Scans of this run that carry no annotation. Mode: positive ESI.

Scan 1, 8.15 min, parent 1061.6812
Ion m/z = 333.2023 335.2190 461.2522 491.2591 503.2589 505.2812 515.3295 531.3121 571.3550 587.3513 599.3538 601.3265 601.3655 629.3600 643.3641 683.4462 717.4559 731.4634 795.4526 813.4791 827.5008 843.5473 901.5743 939.5779 973.5889 974.5934 975.5823 1061.6821
relative abundance = 45.7 11.9 12.1 13.0 12.2 11.9 11.9 11.5 12.8 12.0 13.3 14.1 12.0 13.8 14.9 16.5 13.2 11.5 12.1 13.1 16.4 13.4 14.7 13.0 51.5 33.2 12.8 100.0

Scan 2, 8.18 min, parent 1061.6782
Ion m/z = 333.2037 335.2206 571.3510 573.3380 589.3366 599.3582 629.3610 641.3696 643.3783 699.4403 715.4567 723.4404 741.4627 755.4607 757.4781 767.4750 813.4886 814.4893 899.5862 901.5626 902.5687 915.5798 933.5576 973.5889 974.5895 975.5858 1027.6725 1061.6758
relative abundance = 11.7 12.7 11.0 12.7 9.7 9.5 13.0 10.8 15.7 9.2 10.9 11.1 12.1 15.0 10.2 9.8 18.6 12.4 9.8 24.7 9.5 11.3 14.0 64.8 42.1 12.4 10.0 100.0

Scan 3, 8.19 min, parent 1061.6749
Ion m/z = 333.1985 557.3420 573.3343 587.3519 589.3333 590.3384 603.3528 604.3578 627.3864 629.3645 643.3787 655.3922 667.3828 683.3790 715.4442 733.4397 739.4434 741.4534 749.4476 755.4680 813.4702 901.5687 902.5710 915.5817 933.5558 973.5861 974.5872 1061.6799
relative abundance = 12.3 12.5 12.1 18.6 21.6 11.1 16.1 11.4 11.4 12.7 16.7 10.8 12.1 11.1 16.0 14.0 12.3 17.4 16.5 14.0 13.7 25.0 15.2 11.7 14.5 41.6 20.8 100.0

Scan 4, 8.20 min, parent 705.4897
Ion m/z = 139.0374 153.0532 195.0985 198.0497 209.1146 211.0580 223.1304 247.1299 253.1046 267.1200 279.1564 295.1512 303.1559 311.1459 335.2191 351.1783 362.1692 363.1754 375.1779 391.2439 403.2443 445.2589 446.2607 463.2668 475.2657 599.3943 617.4011 618.4061
relative abundance = 29.0 15.4 14.4 18.3 21.0 52.6 78.7 18.3 13.9 28.1 19.3 18.1 23.1 15.0 18.1 55.0 33.7 15.2 18.3 20.7 17.1 25.8 18.4 36.5 18.5 19.7 100.0 29.2

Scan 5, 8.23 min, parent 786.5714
Ion m/z = 126.0913 138.0914 145.1024 156.1022 184.0732 185.0762 245.2243 257.2247 263.2350 273.2219 274.2527 275.2354 278.2477 280.2623 281.2655 290.2471 308.2562 378.3014 388.3203 400.3193 418.3299 554.4915 555.4931 570.4905 572.5035 588.4960 589.4980 606.5083
relative abundance = 3.7 19.0 3.9 7.5 100.0 9.5 6.9 8.2 10.3 7.6 9.0 9.8 5.6 64.1 15.3 11.5 9.3 5.6 6.8 3.5 5.1 6.6 3.1 5.3 3.2 9.4 3.9 3.7

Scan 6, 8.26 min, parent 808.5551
Ion m/z = 121.1017 146.9827 184.0736 201.0384 202.0472 203.0533 312.1227 313.1224 320.2604 330.1523 340.3981 346.2750 347.2741 416.3158 417.3231 430.3274 431.3268 580.3365 581.3330 592.3815 608.3778 609.3826 638.3936 639.4111 790.5542 791.5714 805.5759 808.5605
relative abundance = 10.6 34.1 32.8 82.6 20.1 77.4 23.4 25.6 9.6 20.2 10.4 59.8 18.7 48.2 21.8 40.2 10.6 23.1 9.4 12.4 28.1 22.4 11.9 11.0 12.5 11.1 11.8 100.0

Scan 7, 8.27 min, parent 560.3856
Ion m/z = 105.0731 145.1017 147.1114 179.0837 181.0964 195.1182 197.0371 209.1199 219.1711 243.1369 259.2375 261.2134 271.1052 291.0780 292.0752 312.3578 347.1417 348.1419 403.2040 404.2053 405.2100 406.2288 459.2667 460.2648 474.3910 515.3267 516.3323 519.2505
relative abundance = 3.2 2.0 2.3 2.0 2.3 2.1 5.3 2.3 2.4 3.1 2.0 2.2 2.1 13.9 4.2 2.2 29.9 8.2 100.0 15.0 2.5 2.7 30.4 8.0 2.1 21.4 2.8 2.6

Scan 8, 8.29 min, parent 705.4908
Ion m/z = 184.0740 207.1012 209.1160 263.1291 279.1159 334.2035 335.1487 389.2320 405.2232 435.2326 447.2366 448.2384 463.2712 487.2639 541.3919 543.3670 544.3666 545.3773 557.3803 559.3607 573.3427 574.3359 575.3561 576.3605 577.3689 578.3771 669.4674 703.4977
relative abundance = 13.1 12.8 10.0 15.5 6.3 6.6 6.5 8.8 7.2 16.1 100.0 21.8 6.3 9.0 6.3 36.2 16.4 6.3 12.4 12.6 7.7 6.3 17.7 8.0 32.8 6.6 10.1 13.6

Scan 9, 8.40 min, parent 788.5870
Ion m/z = 117.0723 119.0884 126.0927 133.1018 135.1202 138.0933 156.1036 184.0738 185.0762 245.2296 257.2253 261.2218 273.2219 274.2501 275.2371 278.2476 290.2483 291.2339 292.2598 300.2907 301.2976 308.2577 464.3739 498.3759 556.5063 574.5200 590.5142 608.5226
relative abundance = 2.2 3.3 4.1 2.2 2.5 17.2 4.4 100.0 8.1 3.7 6.2 2.2 6.7 5.9 8.4 4.0 11.4 3.4 4.6 17.6 2.6 6.9 2.3 2.9 2.6 3.3 2.9 2.6

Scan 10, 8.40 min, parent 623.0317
Ion m/z = 204.9745 269.9384 274.9303 287.9470 289.9437 290.9298 309.9526 311.9474 331.9550 333.9459 351.9588 353.9543 393.9695 395.9658 413.9777 414.9688 415.9717 455.9865 457.9822 475.9948 477.9883 478.9937 540.0054 541.0047 558.0175 559.0254 620.7079 623.0321
relative abundance = 4.2 3.5 3.7 7.9 6.3 4.8 3.4 3.6 10.6 4.5 7.7 5.5 18.3 3.5 16.5 3.8 12.8 21.5 4.7 18.6 42.6 3.8 100.0 11.9 30.7 4.4 15.2 96.4

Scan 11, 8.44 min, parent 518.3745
Ion m/z = 249.0665 305.1293 306.1339 361.1921 362.1959 363.1992 417.2538 418.2567 419.2605 473.3181 474.3221
relative abundance = 6.1 30.2 4.3 100.0 23.6 2.4 38.5 8.1 1.1 10.9 3.5

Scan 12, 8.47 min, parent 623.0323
Ion m/z = 287.9461 289.9437 290.9265 291.9380 309.9516 329.9590 331.9525 349.9671 351.9583 373.9612 391.9777 393.9702 395.9655 413.9757 415.9713 455.9869 457.9808 475.9925 477.9881 478.9890 540.0054 541.0073 558.0157 559.0193 620.7074 623.0320
relative abundance = 4.7 7.3 4.4 4.1 3.5 4.3 14.2 3.5 7.9 4.3 4.2 24.2 3.7 15.3 11.3 18.2 6.4 23.4 32.9 4.0 100.0 9.6 33.8 4.2 16.4 96.7

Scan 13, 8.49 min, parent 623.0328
Ion m/z = 245.9391 269.9350 287.9493 289.9428 290.9234 291.9369 329.9564 331.9547 351.9596 373.9616 393.9698 395.9646 411.9814 413.9793 415.9717 455.9844 457.9824 475.9928 476.3281 477.9868 478.9882 540.0050 541.0065 558.0151 559.0218 602.0240 620.7042 623.0318
relative abundance = 3.6 5.3 5.5 8.0 3.8 4.0 3.5 11.2 5.9 3.6 22.0 3.8 3.9 13.8 12.7 16.7 4.5 24.8 4.1 31.9 5.5 100.0 11.9 32.2 5.3 3.7 14.6 94.8

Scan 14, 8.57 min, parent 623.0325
Ion m/z = 269.9357 287.9479 289.9436 290.9254 311.9460 329.9573 331.9520 333.9466 351.9594 353.9537 393.9676 411.9806 413.9754 415.9721 455.9881 457.9818 475.9927 477.9878 478.9792 540.0051 541.0071 558.0159 620.7075 623.0318
relative abundance = 3.6 4.1 5.5 3.8 4.6 5.3 12.6 3.9 9.2 5.8 25.1 3.8 13.3 13.6 18.1 5.9 20.8 36.8 4.2 91.9 12.5 30.8 14.1 100.0

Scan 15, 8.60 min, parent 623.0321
Ion m/z = 269.9378 289.9446 291.9377 329.9592 331.9543 351.9596 353.9546 393.9713 395.9665 413.9757 415.9724 455.9879 457.9846 475.9945 477.9897 478.9816 540.0063 541.0109 558.0151 620.7051 623.0329
relative abundance = 3.7 6.3 3.9 4.3 9.1 6.6 5.1 17.1 3.5 16.1 11.1 20.7 7.1 18.2 33.6 3.4 92.5 10.9 29.5 18.0 100.0

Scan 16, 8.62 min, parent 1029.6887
Ion m/z = 181.0455 317.2093 333.2005 335.2181 433.2567 445.2521 505.2737 571.3533 613.3585 629.3755 655.3876 657.3929 669.3992 723.4789 739.4799 755.4729 757.4813 781.4910 795.5019 811.5744 835.5005 853.5103 854.5199 923.5848 941.5984 942.6015 943.6154 1029.6854
relative abundance = 19.7 34.6 27.7 40.5 22.1 26.5 22.0 29.7 18.6 23.9 19.5 21.9 24.4 24.4 23.2 26.8 21.4 26.5 31.5 23.4 19.4 49.8 40.2 18.4 100.0 61.4 18.9 90.9

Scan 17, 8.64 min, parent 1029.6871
Ion m/z = 335.2175 599.3595 613.3768 629.3658 630.3719 643.3892 669.3984 683.4086 699.4476 739.4788 755.4770 757.4830 763.4766 779.4997 781.4850 782.4917 795.5090 851.5657 853.5107 854.5168 869.5769 907.5958 923.5867 924.5900 941.5987 942.6007 943.6096 1029.6890
relative abundance = 16.5 11.7 14.1 19.1 11.4 12.8 24.5 12.3 12.0 13.0 14.5 17.9 12.0 13.7 32.1 15.8 18.0 11.6 37.2 17.8 15.5 11.5 19.7 12.2 100.0 62.2 21.4 94.3

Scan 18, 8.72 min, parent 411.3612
Ion m/z = 100.1119 117.0728 121.1021 123.0796 131.0824 133.1006 147.1128 149.1346 156.0893 157.0971 159.1154 171.1217 173.0963 184.0705 186.1374 187.1524 199.1453 267.0069 284.2577 284.3295 352.3945 353.3889 394.3463 394.4374 395.4390 396.4460 408.4411 409.4543
relative abundance = 3.9 3.3 4.3 3.6 6.6 5.6 3.5 6.8 3.6 7.5 5.7 6.1 5.9 4.3 5.2 5.7 3.7 3.2 3.2 5.1 52.7 11.1 4.0 100.0 27.5 8.5 3.2 5.2

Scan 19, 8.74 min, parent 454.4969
Ion m/z = 200.2372 282.3133 283.2624 300.3245 301.3280 302.3291 328.3543 452.5174
relative abundance = 1.6 6.3 1.4 100.0 24.6 1.9 1.2 23.3

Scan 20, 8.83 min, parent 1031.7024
Ion m/z = 335.2151 557.3381 559.3213 587.3494 613.3644 629.3674 653.3694 701.4579 717.4594 719.4684 723.4454 737.4554 741.4566 742.4533 743.4635 755.4694 756.4775 783.4866 813.4757 814.4744 845.5645 869.5916 901.5656 903.5879 943.6086 944.6157 945.6171 1031.6996
relative abundance = 12.0 11.9 14.1 15.8 13.1 27.0 16.0 12.7 14.3 14.7 11.9 11.9 29.1 15.7 11.8 12.3 14.8 15.6 17.1 12.7 11.4 12.2 18.4 11.8 65.9 41.1 14.5 100.0

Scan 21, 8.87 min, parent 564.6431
Ion m/z = 251.0461 282.2810 284.3283 307.1087 308.1117 310.3113 312.3640 340.3897 363.1711 364.1747 365.1815 419.2339 420.2391 475.2967 562.6269 564.6431
relative abundance = 2.0 0.6 1.0 6.5 0.8 0.5 1.0 0.5 11.4 2.9 0.6 3.3 1.4 1.4 1.4 100.0

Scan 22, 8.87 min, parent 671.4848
Ion m/z = 153.0530 209.1176 211.0560 223.1315 247.1298 303.1552 307.1552 317.2063 335.1855 335.2185 337.2712 359.2568 391.2460 418.2687 431.2768 432.2812 445.2917 487.3418 531.3689 541.3804 542.3945 555.4076 583.3975 584.4005 585.4044 653.4731 654.4810 671.4855
relative abundance = 5.2 5.4 9.2 5.9 18.2 7.6 5.8 7.9 4.4 20.2 15.6 8.5 6.7 12.4 28.2 7.0 7.0 7.4 6.7 4.9 21.2 5.1 100.0 33.6 8.4 14.0 8.3 22.6

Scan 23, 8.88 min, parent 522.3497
Ion m/z = 97.1055 109.1067 119.0841 138.0530 175.1205 183.0636 211.0559 239.2353 267.1439 267.2330 267.2682 268.2772 269.3101 270.3023 270.3206 284.3327 291.2563 296.3320 302.2553 308.1513 310.1136 328.3564 440.8432 478.3175 481.3574 519.0822 520.5308 520.5802
relative abundance = 15.9 11.5 10.6 12.4 18.0 12.6 11.7 36.1 10.9 9.8 23.5 13.4 19.5 19.2 21.4 12.9 11.2 22.4 11.2 11.0 13.2 11.8 9.9 13.4 10.2 10.4 22.8 100.0

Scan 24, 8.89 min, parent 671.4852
Ion m/z = 139.0367 209.1163 211.0580 223.1315 247.1313 263.1601 303.1567 307.1530 335.2188 337.2743 359.2566 391.2449 418.2659 431.2779 432.2802 445.2889 485.3252 487.3411 531.3623 541.3824 542.3925 543.3977 559.4043 583.3969 584.4006 653.4741 654.4779 671.4874
relative abundance = 9.5 20.8 15.7 14.9 8.1 8.0 10.1 14.1 22.9 15.3 10.7 14.0 21.9 44.4 9.4 12.9 8.2 20.6 11.6 11.3 46.0 15.3 7.9 100.0 36.4 18.9 8.1 24.5

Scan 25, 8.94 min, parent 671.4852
Ion m/z = 95.0841 147.1166 153.0540 207.1015 208.1108 217.2059 263.1261 264.1281 281.1743 307.1471 335.1456 335.2104 337.2743 349.1542 359.2504 431.2349 449.2502 471.2748 485.2877 541.3672 542.3844 543.3660 544.3688 545.3660 575.5034 653.4838 669.4630 671.4814
relative abundance = 2.1 1.4 1.9 19.6 1.6 1.7 14.8 2.4 1.4 1.5 3.7 1.9 5.1 1.8 4.4 1.6 1.7 1.6 1.5 1.5 1.7 100.0 25.0 5.5 1.8 3.0 1.9 5.2

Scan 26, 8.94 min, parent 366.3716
Ion m/z = 100.0728 107.0878 116.1054 121.0855 125.0994 128.1079 135.1049 140.1146 153.1292 155.1499 159.1171 177.1631 205.0800 213.1660 230.2043 263.1938 268.1478 280.0745 282.3186 283.1860 284.2954 312.3298 319.2029 326.3383 331.3327 338.2379 366.3710
relative abundance = 73.4 55.6 38.5 31.4 33.7 38.5 34.9 39.1 38.5 38.5 32.0 33.1 36.1 34.9 37.9 31.4 36.7 33.7 73.4 33.7 76.3 72.2 33.7 39.1 53.3 46.1 100.0

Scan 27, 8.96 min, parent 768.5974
Ion m/z = 144.1064 162.1138 184.0735 236.1492 237.1521 456.3712 457.3756 474.3802 475.3856 476.3897 494.3491 496.3590 512.3588 513.3645 514.3693 528.3885 628.4700 639.4987 640.5023 680.5073 732.5695 734.5938 735.5985 736.6033 750.5889 751.5944 752.5909 768.5969
relative abundance = 10.0 7.3 7.3 64.8 6.3 16.3 5.7 100.0 28.9 9.6 7.9 12.7 21.1 7.9 6.9 9.0 7.7 6.6 6.2 17.8 5.6 55.0 25.8 15.6 76.7 38.6 10.7 9.1

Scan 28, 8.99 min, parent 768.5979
Ion m/z = 144.1037 184.0730 200.1226 236.1478 237.1491 260.1515 332.1702 456.3639 457.3678 474.3762 475.3811 476.3834 494.3441 496.3607 512.3563 513.3624 528.4085 639.5159 640.4955 680.5093 732.5546 733.5857 734.5905 735.5923 736.6100 750.5856 751.5945 752.5897
relative abundance = 6.7 7.0 7.3 47.1 5.6 6.1 7.4 13.8 4.7 100.0 30.0 4.7 8.0 6.2 17.0 9.0 6.7 4.9 4.1 7.7 7.3 4.7 48.1 24.8 9.5 56.3 26.8 5.1

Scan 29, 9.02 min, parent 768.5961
Ion m/z = 144.1008 162.1102 184.0784 218.1402 236.1488 237.1523 260.1541 456.3647 474.3747 475.3762 495.3481 496.3607 512.3591 528.3867 628.4781 639.5015 652.5089 680.5063 732.5737 734.5907 735.5920 736.5984 750.5849 751.5914 752.5972 764.5549 765.5638 766.5578
relative abundance = 14.0 6.9 7.0 10.3 84.4 6.8 8.1 10.6 100.0 30.1 7.7 12.4 22.7 12.9 7.0 8.7 10.8 9.7 15.0 54.7 20.2 11.0 55.1 28.1 8.8 10.4 11.7 8.6

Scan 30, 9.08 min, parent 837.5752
Ion m/z = 217.1576 219.1610 305.1964 361.2222 361.2618 362.2611 363.2930 429.3056 429.3324 510.3522 511.3447 551.4013 567.4276 568.4354 569.4829 600.4191 771.5269 771.5986 772.4757 772.5307 772.5789 804.5303 804.5829 804.6701 805.5832 805.6364 806.5394 837.5862
relative abundance = 6.8 10.7 6.4 7.6 12.1 8.3 6.3 9.2 9.1 8.0 6.3 5.4 100.0 45.3 5.9 7.7 10.4 21.0 5.6 6.8 12.8 5.7 12.6 5.3 8.1 8.1 5.6 10.6

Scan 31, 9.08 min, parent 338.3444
Ion m/z = 95.0866 96.0862 97.0961 107.0890 109.1119 110.0939 123.0390 123.0884 123.1158 124.0929 138.1371 139.1498 151.1548 191.1457 202.8401 211.1007 217.1077 220.1246 228.2402 235.2455 256.2637 320.3400 321.3463 322.3303 323.2303 336.2028 338.3463
relative abundance = 7.5 10.9 3.6 3.5 3.1 7.5 3.5 5.6 3.2 3.4 4.8 4.6 3.7 3.9 3.8 4.2 5.3 3.5 3.8 3.5 3.2 19.0 11.7 3.5 4.1 3.5 100.0

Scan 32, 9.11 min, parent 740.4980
Ion m/z = 262.2598 263.2564 474.3823 479.2299 480.2354 495.2552 509.2595 527.2641 528.2679 535.3011 536.3012 544.5100 583.3209 584.3289 591.3627 592.3700 593.3702 621.4686 639.3882 640.3834 647.4261 648.4348 695.4565 696.4578 736.5956 737.6181 738.6338 740.5046
relative abundance = 80.9 14.9 13.0 18.0 21.2 10.8 17.8 28.1 13.4 49.4 33.6 28.8 53.7 14.8 89.6 37.6 14.8 11.7 52.5 20.9 100.0 52.3 45.4 16.0 13.9 17.8 29.9 11.6

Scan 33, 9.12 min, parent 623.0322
Ion m/z = 269.9361 289.9482 290.0086 290.9263 291.9362 300.3315 311.9490 329.9603 331.9525 333.9525 351.9611 352.9527 353.9567 391.9752 393.9714 395.9684 413.9801 415.9703 455.9857 457.9784 475.9936 477.9915 478.9920 540.0073 541.0079 558.0197 620.7064 623.0349
relative abundance = 4.4 3.6 4.0 3.8 4.1 3.7 4.3 4.1 10.0 4.8 9.0 3.8 4.7 3.6 21.4 4.1 15.9 11.8 19.7 4.9 22.2 34.3 5.5 87.6 12.1 32.4 25.4 100.0

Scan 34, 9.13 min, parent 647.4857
Ion m/z = 139.0358 198.0499 211.0558 223.1292 247.1290 276.2310 277.2110 303.1523 313.2715 317.2052 335.2202 335.2567 373.2325 391.2401 407.2755 421.2879 463.3399 507.3659 517.3857 518.3915 519.3975 531.4025 559.3966 560.3972 561.3995 629.4698 630.4703 647.4819
relative abundance = 10.2 12.4 20.1 11.5 11.6 4.4 4.5 10.7 16.0 5.1 11.3 9.5 4.9 7.0 17.0 4.9 4.7 7.3 5.3 15.4 9.9 4.5 100.0 37.2 7.2 12.2 5.6 18.9

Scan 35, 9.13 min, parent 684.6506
Ion m/z = 109.1037 111.1161 121.0996 123.1157 133.1042 159.1174 252.2670 253.2733 264.2666 265.2518 266.2546 270.2764 277.2083 282.2775 283.2770 284.2843 300.2897 301.2913 310.2698 313.2756 318.3002 384.3871 648.6342 649.6300 666.6353 667.6320 668.6342 684.6577
relative abundance = 2.7 3.5 3.8 2.9 2.4 3.5 7.8 2.5 52.2 16.7 3.9 3.2 3.0 100.0 17.8 2.9 46.0 11.1 2.4 2.8 4.8 5.1 8.9 8.6 29.1 12.0 4.0 2.9

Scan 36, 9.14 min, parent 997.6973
Ion m/z = 181.0466 317.2103 335.2213 449.2540 485.2887 505.2738 557.3521 573.3679 597.3787 605.3648 615.3853 627.3961 628.3954 645.4019 669.3974 685.4470 725.4962 739.4836 757.4859 780.5162 797.5151 821.5174 822.5259 891.5948 909.6138 910.6168 911.6118 997.6974
relative abundance = 30.6 24.9 65.6 22.3 22.8 22.2 22.2 22.3 36.4 28.1 25.2 31.0 26.0 40.2 22.5 21.4 26.0 32.8 30.1 30.6 22.5 41.9 24.6 34.4 100.0 49.8 28.3 57.7

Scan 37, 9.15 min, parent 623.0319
Ion m/z = 269.9390 287.9468 289.9414 291.9395 300.3242 331.9532 333.9481 351.9579 353.9583 391.9788 393.9699 395.9660 411.9849 413.9722 415.9716 455.9861 457.9793 475.9927 476.9950 477.9881 478.9955 494.0011 540.0063 541.0079 558.0161 559.0197 620.7049 623.0308
relative abundance = 3.7 4.0 5.6 6.1 5.0 14.2 3.9 8.6 4.3 3.8 19.7 7.6 4.1 12.5 16.5 19.1 7.4 20.2 3.7 44.2 5.2 4.1 100.0 13.7 34.6 5.0 30.9 92.4

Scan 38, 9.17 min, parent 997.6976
Ion m/z = 317.2091 335.2191 445.2553 557.3431 613.3699 629.3685 630.3649 641.3655 651.3833 652.3906 669.3957 670.4004 685.4661 693.3896 739.4754 757.4841 763.4751 764.4822 781.4872 782.4922 821.5166 851.5654 852.5676 869.5829 870.5771 909.6069 910.6130 997.6959
relative abundance = 15.5 28.0 18.1 30.6 15.6 52.1 20.0 20.9 17.5 16.1 66.9 29.4 22.0 19.5 25.9 27.7 33.2 21.3 100.0 48.1 24.8 30.0 23.4 31.5 17.3 61.6 41.9 53.2

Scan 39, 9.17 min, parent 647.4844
Ion m/z = 141.1683 198.0490 207.1052 209.1182 211.0562 212.0580 223.1323 245.1163 253.1045 263.1236 263.1577 313.2793 335.2176 335.2522 407.2780 411.3645 449.3398 463.3465 464.3426 507.3708 517.3788 518.3929 519.3655 520.3683 559.3916 560.4017 645.4433 647.4910
relative abundance = 4.5 5.3 5.2 15.9 9.7 5.7 6.0 4.4 4.8 6.7 6.3 9.3 11.3 9.8 17.9 4.2 4.4 12.0 5.9 7.3 4.8 18.3 100.0 22.8 29.4 19.5 4.6 6.9

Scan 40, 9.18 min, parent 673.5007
Ion m/z = 139.0345 209.1154 211.0585 223.1273 247.1318 263.1625 267.1177 277.2160 281.1272 303.1563 304.1702 335.2179 339.2916 361.2718 391.2423 433.2854 434.2952 447.3120 489.3636 543.3564 543.3984 544.4105 545.4063 585.4131 586.4166 655.4942 656.5035 673.5006
relative abundance = 12.1 29.7 23.4 14.4 20.8 18.1 14.8 9.0 9.9 9.9 9.1 20.2 17.6 16.0 16.2 36.5 10.9 19.0 23.8 10.4 9.9 50.2 14.8 100.0 44.4 31.8 10.3 27.5

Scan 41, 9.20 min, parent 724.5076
Ion m/z = 109.0996 120.9667 206.1879 234.2218 439.2033 455.1992 493.2473 495.2654 496.2589 501.3615 511.2579 512.2651 549.3144 550.3154 551.3317 567.3281 568.3254 605.3752 606.3782 607.3740 623.3868 624.3908 625.3799 661.4414 662.4422 663.4445 679.4526 680.4603
relative abundance = 15.2 15.1 64.7 16.2 14.1 17.4 47.8 31.4 15.3 13.4 94.7 23.5 76.4 38.6 26.1 81.2 28.1 85.4 48.0 13.8 90.2 24.7 15.1 89.6 46.3 13.3 100.0 47.6

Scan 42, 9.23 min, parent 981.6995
Ion m/z = 317.2109 335.2225 485.2866 489.2809 571.3472 629.4086 643.4236 651.4626 669.4705 671.4669 711.4758 712.4810 723.4752 724.4907 741.4888 742.4894 763.5201 764.5183 781.5158 805.5163 806.5222 875.5978 876.5933 893.6142 894.6183 895.6373 963.6877 981.6971
relative abundance = 23.3 23.5 19.5 20.2 23.0 19.3 20.7 25.3 25.5 27.9 25.3 18.5 17.8 20.3 49.0 23.0 17.8 25.0 31.3 26.7 22.3 39.2 19.5 100.0 45.1 23.5 17.6 59.9

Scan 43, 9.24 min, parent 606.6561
Ion m/z = 95.0887 123.1119 165.1698 193.2005 267.2708 270.3199 277.2081 282.3156 284.3387 285.3341 296.3278 298.3044 300.3301 310.3109 313.2819 323.3202 324.3383 326.3779 328.3605 329.3563 341.3737 352.3930 356.3803 590.6121 590.6675 603.4467 604.6652 606.6561
relative abundance = 1.4 1.3 1.5 1.5 4.0 1.9 2.2 4.2 1.7 2.4 3.7 1.4 2.9 1.4 2.0 1.8 3.5 1.5 1.6 2.9 1.4 4.2 2.0 1.4 1.6 1.4 4.9 100.0

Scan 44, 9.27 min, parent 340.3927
Ion m/z = 116.1073 135.1161 149.1049 207.2121 210.2231 219.2178 244.2283 245.2165 322.3467 338.3405 340.3947
relative abundance = 2.7 2.9 3.1 2.5 3.1 3.3 2.6 2.8 7.7 23.7 100.0

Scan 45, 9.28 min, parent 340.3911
Ion m/z = 95.0866 99.1059 111.1166 121.1021 122.1176 151.1449 162.1395 173.1372 224.2437 270.2755 294.3025 297.3322 307.2540 322.3449 338.3412 340.3919
relative abundance = 3.9 4.2 5.9 3.3 3.8 4.6 3.9 3.1 3.7 6.6 4.1 3.3 3.4 7.4 11.2 100.0

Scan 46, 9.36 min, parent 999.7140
Ion m/z = 335.2173 393.1898 445.2557 599.3793 605.3630 629.3690 630.3704 645.3954 651.3904 669.3999 670.3914 685.4682 686.4751 699.4405 700.4507 751.4749 757.4913 763.4780 781.4857 782.4863 783.4996 823.5401 851.5778 869.5845 893.6235 911.6252 912.6337 999.7133
relative abundance = 22.2 21.0 29.6 20.0 23.3 57.8 38.5 20.5 27.7 67.4 25.7 24.9 22.1 24.2 23.2 21.7 38.9 26.0 68.7 23.6 28.3 26.2 26.6 35.1 24.9 100.0 53.4 52.6

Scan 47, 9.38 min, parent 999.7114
Ion m/z = 207.0982 305.1450 317.2054 389.2295 445.2533 517.2802 557.3414 588.3693 605.3654 629.3729 645.3925 669.3980 683.4393 685.4573 687.4722 717.4513 741.4747 757.4978 758.4824 781.4966 783.5051 851.5624 869.5880 871.5928 872.5819 911.6329 912.6305 999.7139
relative abundance = 50.7 37.8 33.3 63.7 87.6 32.8 55.4 36.1 58.4 56.3 65.4 39.2 32.2 70.8 39.6 33.3 34.4 42.9 48.0 36.8 58.6 32.0 49.6 67.7 34.5 99.5 53.3 100.0

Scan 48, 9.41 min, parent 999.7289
Ion m/z = 335.2163 445.2626 557.3510 589.3296 590.3395 611.3553 629.3732 630.3772 631.3785 653.3687 685.4634 723.4439 724.4528 739.4642 741.4601 742.4631 743.4710 757.4838 759.5049 783.4989 784.5063 853.5778 869.5762 871.5900 872.5988 911.6128 911.6544 912.6348
relative abundance = 15.1 26.9 13.5 49.5 19.0 27.5 100.0 17.7 17.5 18.9 23.1 26.3 18.7 15.8 66.1 23.2 25.0 17.6 17.5 28.5 16.9 18.6 19.6 40.6 31.5 16.7 16.8 19.3

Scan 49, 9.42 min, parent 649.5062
Ion m/z = 139.0374 207.1028 208.1015 211.0568 223.1278 244.2154 263.1213 264.1279 267.1169 282.3162 313.2721 314.2787 328.3520 335.1443 335.2551 394.2655 407.2722 449.3238 507.3617 519.3608 520.3655 521.3671 631.4747 632.4869 646.4764 646.7227 647.4573 649.5004
relative abundance = 2.1 9.6 2.4 4.6 3.2 2.1 9.2 3.2 2.6 2.4 4.2 3.4 3.3 2.7 2.2 2.3 2.7 2.8 2.9 100.0 37.2 9.2 3.5 2.9 2.9 2.1 2.3 3.6

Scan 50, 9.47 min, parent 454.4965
Ion m/z = 155.1864 171.1244 201.2256 215.1041 226.2579 251.1389 263.2426 282.3250 283.3207 300.3244 301.3271 302.3326 310.3368 311.3344 315.1537 338.3791 339.3774 340.3947 348.3143 352.3911 356.3879 357.3931 400.4167 412.3999 425.4308 435.4820 452.5170
relative abundance = 1.5 1.7 1.2 1.4 1.4 1.1 1.1 3.9 3.6 100.0 15.1 2.9 1.7 1.1 1.4 4.8 1.3 1.1 1.5 1.4 4.5 1.2 2.6 1.2 1.1 1.2 8.3

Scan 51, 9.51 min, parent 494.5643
Ion m/z = 226.8907 235.0868 242.2830 254.2730 254.2947 256.2952 257.2964 282.3129 284.2951 284.3264 291.1694 300.3270 303.8206 318.7895 336.8060 338.3763 339.3772 352.3901 357.4328 408.4622 429.3305 449.2045 476.4818 492.5002 492.5483 494.5606
relative abundance = 2.2 1.9 2.8 4.3 2.5 2.9 1.4 1.5 1.8 1.6 1.5 3.9 1.5 3.9 2.5 5.4 4.0 1.9 1.6 2.4 2.4 1.7 1.4 1.8 4.9 100.0

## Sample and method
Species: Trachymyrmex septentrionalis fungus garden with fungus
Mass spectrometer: maXis
Run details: extract: dichloromethane-methanol 2:1; method: C18 reverse phase, ESI positive, maXis Q-TOF; material: fungus garden; strain: JKS1884
Dataset: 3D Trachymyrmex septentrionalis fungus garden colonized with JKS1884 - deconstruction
